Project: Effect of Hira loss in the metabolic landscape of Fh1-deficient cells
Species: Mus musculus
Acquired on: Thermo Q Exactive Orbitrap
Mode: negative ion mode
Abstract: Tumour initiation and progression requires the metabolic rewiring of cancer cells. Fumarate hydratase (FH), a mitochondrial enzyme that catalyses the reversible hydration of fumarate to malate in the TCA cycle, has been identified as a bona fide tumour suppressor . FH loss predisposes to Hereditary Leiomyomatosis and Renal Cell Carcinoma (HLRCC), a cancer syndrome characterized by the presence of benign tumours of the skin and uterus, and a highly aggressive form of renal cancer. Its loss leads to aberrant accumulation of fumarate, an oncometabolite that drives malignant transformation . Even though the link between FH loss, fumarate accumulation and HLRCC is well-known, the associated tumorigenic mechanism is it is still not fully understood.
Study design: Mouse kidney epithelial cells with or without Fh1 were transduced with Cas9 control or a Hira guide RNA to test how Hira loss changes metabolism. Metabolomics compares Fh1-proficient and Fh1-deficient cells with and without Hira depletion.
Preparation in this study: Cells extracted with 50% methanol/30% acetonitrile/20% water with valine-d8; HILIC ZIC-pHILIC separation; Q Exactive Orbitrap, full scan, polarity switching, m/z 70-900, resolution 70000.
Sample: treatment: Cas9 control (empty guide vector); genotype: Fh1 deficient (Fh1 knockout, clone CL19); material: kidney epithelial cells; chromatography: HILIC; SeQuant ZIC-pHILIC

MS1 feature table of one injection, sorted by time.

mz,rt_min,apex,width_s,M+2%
444.200,17.71,1.5e5,147,-
78.919,17.75,2.4e5,41,-
125.900,17.77,8.4e4,28,-
129.033,17.82,1.6e5,32,-
93.035,17.84,9.3e5,14,-
139.007,17.84,6.5e5,43,-
78.959,17.84,2.3e5,8,-
224.916,17.84,1.5e5,85,-
140.920,17.86,1.2e5,144,-
312.012,17.86,6.6e4,85,-
94.993,17.88,5.6e5,8,-
154.948,17.90,4.0e5,41,-
194.906,17.92,9.0e5,136,-
232.925,17.92,2.2e5,104,-
195.906,17.92,1.5e5,132,-
219.165,17.92,7.9e4,45,-
93.019,18.02,7.2e4,21,-
78.919,18.04,2.4e5,110,-
164.072,18.06,8.3e4,272,-
93.035,18.08,9.0e5,8,-
173.958,18.08,2.5e5,135,-
125.900,18.10,8.2e4,37,-
135.030,18.12,6.7e4,162,-
139.007,18.14,7.7e5,22,-
94.993,18.14,6.7e5,21,-
124.041,18.18,4.0e5,50,-
78.959,18.18,2.1e5,12,-
75.009,18.20,2.8e5,92,-
76.970,18.26,2.9e5,33,-
174.955,18.26,1.6e5,137,-
94.993,18.30,6.5e5,7,-
80.965,18.30,2.3e5,52,-
116.929,18.32,7.1e5,91,-
154.948,18.36,4.0e5,33,-
156.909,18.40,1.2e5,25,-
139.007,18.45,8.3e5,14,-
94.993,18.45,7.0e5,8,-
139.007,18.53,8.3e5,6,-
140.072,18.55,3.9e5,54,-
313.932,18.55,7.3e4,60,-
94.993,18.57,7.2e5,7,-
103.999,18.57,1.9e5,165,-
147.030,18.59,4.6e5,234,-
76.970,18.59,2.8e5,8,-
129.033,18.59,1.8e5,30,-
174.947,18.59,1.2e5,171,-
125.900,18.63,6.8e4,26,-
78.959,18.69,1.8e5,8,-
117.929,18.75,8.3e4,149,-
85.029,18.77,2.7e5,27,-
142.917,18.79,1.3e5,147,-
138.020,18.81,6.6e5,20,-
154.948,18.85,3.4e5,14,-
116.929,18.87,6.8e5,52,-
129.033,18.87,1.7e5,15,-
139.007,18.89,9.3e5,20,-
165.020,18.93,4.2e5,167,-
235.954,18.93,1.9e5,106,-
133.014,18.93,1.4e5,151,-
94.993,19.01,7.9e5,24,-
125.900,19.01,7.3e4,9,-
78.959,19.03,1.8e5,19,-
94.993,19.08,8.2e5,6,-
73.029,19.10,3.9e5,6,-
87.009,19.10,3.2e5,95,-
78.959,19.12,1.8e5,12,-
219.187,19.12,8.6e4,100,-
125.900,19.12,6.9e4,13,-
254.883,19.16,1.1e5,85,-
138.020,19.18,6.8e5,63,-
73.029,19.18,3.8e5,9,-
252.885,19.18,1.0e5,98,-
94.993,19.20,9.0e5,12,-
129.092,19.20,8.9e5,60,-
85.029,19.22,2.8e5,14,-
172.026,19.22,7.4e4,119,-
192.023,19.26,1.2e5,90,-
87.009,19.32,2.9e5,9,-
78.959,19.32,1.6e5,7,-
195.051,19.34,8.3e4,161,-
140.072,19.38,5.5e5,78,-
125.900,19.38,8.3e4,14,-
156.949,19.38,8.2e4,196,-
145.014,19.40,8.5e4,131,-
125.900,19.44,7.0e4,13,-
80.917,19.46,2.1e5,33,-
306.077,19.46,2.0e5,117,-
175.061,19.56,6.6e4,181,-
124.041,19.62,4.5e5,104,-
73.029,19.64,4.0e5,33,-
78.959,19.64,1.9e5,15,-
129.033,19.64,1.9e5,41,-
219.186,19.64,7.3e4,37,-
93.019,19.64,7.2e4,40,-
125.900,19.71,6.8e4,12,-
90.971,19.79,2.3e5,225,-
254.920,19.83,7.6e4,168,-
78.959,19.85,1.4e5,6,-
140.036,19.85,1.2e5,296,-
139.007,19.89,7.6e5,6,-
111.009,19.89,1.4e5,162,-
133.052,19.95,1.6e5,238,-
120.972,19.99,3.2e5,195,-
78.959,19.99,1.4e5,19,-
125.900,19.99,6.7e4,7,-
85.029,20.01,2.9e5,52,-
129.033,20.01,2.0e5,11,-
139.007,20.03,6.3e5,6,-
116.035,20.05,1.1e5,239,-
125.900,20.05,6.7e4,8,-
118.051,20.07,4.0e5,154,-
219.186,20.13,8.2e4,73,-
328.926,20.19,1.1e5,142,-
78.959,20.23,1.4e5,12,-
105.019,20.25,1.0e5,246,-
129.033,20.27,2.1e5,12,-
118.009,20.27,1.1e5,256,-
125.900,20.27,7.5e4,26,-
98.967,20.31,1.3e5,263,-
93.035,20.35,9.2e5,5,-
250.948,20.35,1.3e5,143,-
139.007,20.37,6.2e5,20,-
176.936,20.39,1.1e5,123,-
219.165,20.41,8.2e4,151,-
172.970,20.50,2.1e5,178,-
78.959,20.52,1.4e5,45,-
87.009,20.56,3.3e5,40,-
78.919,20.56,2.8e5,12,-
138.020,20.58,6.8e5,49,-
154.960,20.58,8.1e4,175,-
406.903,20.60,1.7e5,61,-
116.929,20.62,8.0e5,51,-
195.906,20.66,1.8e5,38,-
154.948,20.72,3.2e5,20,-
117.929,20.72,9.3e4,40,-
272.884,20.72,9.3e4,48,-
125.900,20.76,8.2e4,29,-
94.993,20.80,8.9e5,12,-
80.917,20.80,4.7e5,26,-
85.029,20.84,2.9e5,72,-
219.186,20.84,8.1e4,73,-
73.029,20.88,3.9e5,69,-
142.917,20.92,1.9e5,103,-
355.188,20.92,7.2e4,13,-
154.948,20.94,4.9e5,14,-
235.954,20.98,4.4e5,122,-
235.122,20.98,1.2e5,28,-
125.900,21.00,1.0e5,16,-
78.919,21.02,4.3e5,77,-
140.920,21.03,1.7e5,98,-
208.935,21.03,8.5e4,151,-
96.970,21.07,8.7e5,22,-
76.970,21.09,2.5e5,25,-
111.000,21.09,1.1e5,19,-
361.261,21.11,8.4e4,12,-
254.883,21.13,3.1e5,105,-
332.860,21.19,8.1e4,92,-
252.885,21.21,3.4e5,106,-
154.948,21.23,6.4e5,25,-
174.962,21.31,7.8e4,72,-
146.966,21.33,1.9e5,90,-
313.932,21.39,2.1e5,93,-
219.187,21.49,8.8e4,33,-
154.948,21.53,6.3e5,11,-
224.763,21.53,1.6e5,98,-
219.165,21.57,8.1e4,51,-
220.767,21.60,9.6e4,65,-
222.765,21.62,2.1e5,90,-
80.965,21.64,2.8e5,191,-
76.970,21.66,2.2e5,20,-
105.936,21.68,4.8e5,79,-
73.029,21.68,4.3e5,44,-
171.848,21.68,1.2e5,81,-
194.869,21.68,6.9e4,66,-
155.947,21.68,6.9e4,152,-
196.867,21.74,6.6e4,71,-
85.029,21.76,2.9e5,11,-
125.900,21.76,1.6e5,35,-
160.850,21.76,7.0e4,77,-
93.019,21.78,6.6e4,90,-
125.900,21.80,1.5e5,12,-
154.948,21.86,6.0e5,18,-
188.940,21.88,6.9e4,79,-
73.029,22.00,4.7e5,38,-
138.020,22.04,7.7e5,25,-
125.900,22.06,1.6e5,22,-
80.917,22.08,2.9e5,15,-
154.948,22.10,5.6e5,8,-
138.020,22.20,7.6e5,30,-
219.165,22.20,8.1e4,64,-
154.948,22.25,5.4e5,19,-
80.917,22.25,2.4e5,9,-
80.917,22.47,2.4e5,13,-
83.025,22.57,7.8e4,6,-
105.936,22.61,3.9e5,50,-
154.948,22.65,5.6e5,73,-
125.900,22.67,1.6e5,54,-
93.019,22.81,7.2e4,40,-
106.041,22.90,1.1e5,6,-
106.041,23.06,1.3e5,7,-
125.900,23.12,1.6e5,7,-
138.020,23.18,7.9e5,38,-
125.900,23.22,1.5e5,9,-
404.189,23.26,1.1e5,54,-
138.020,23.40,8.0e5,26,-
125.900,23.40,1.4e5,9,-
219.187,23.44,8.7e4,129,-
219.187,23.65,8.9e4,9,-
73.029,23.73,4.6e5,106,-
154.948,23.87,4.6e5,31,-
219.165,23.91,8.4e4,84,-
125.900,23.99,1.6e5,57,-
125.900,24.44,1.4e5,8,-
106.041,24.44,1.3e5,12,-
103.999,24.50,5.7e5,103,-
125.900,24.54,1.3e5,13,-
125.900,24.87,1.4e5,14,-
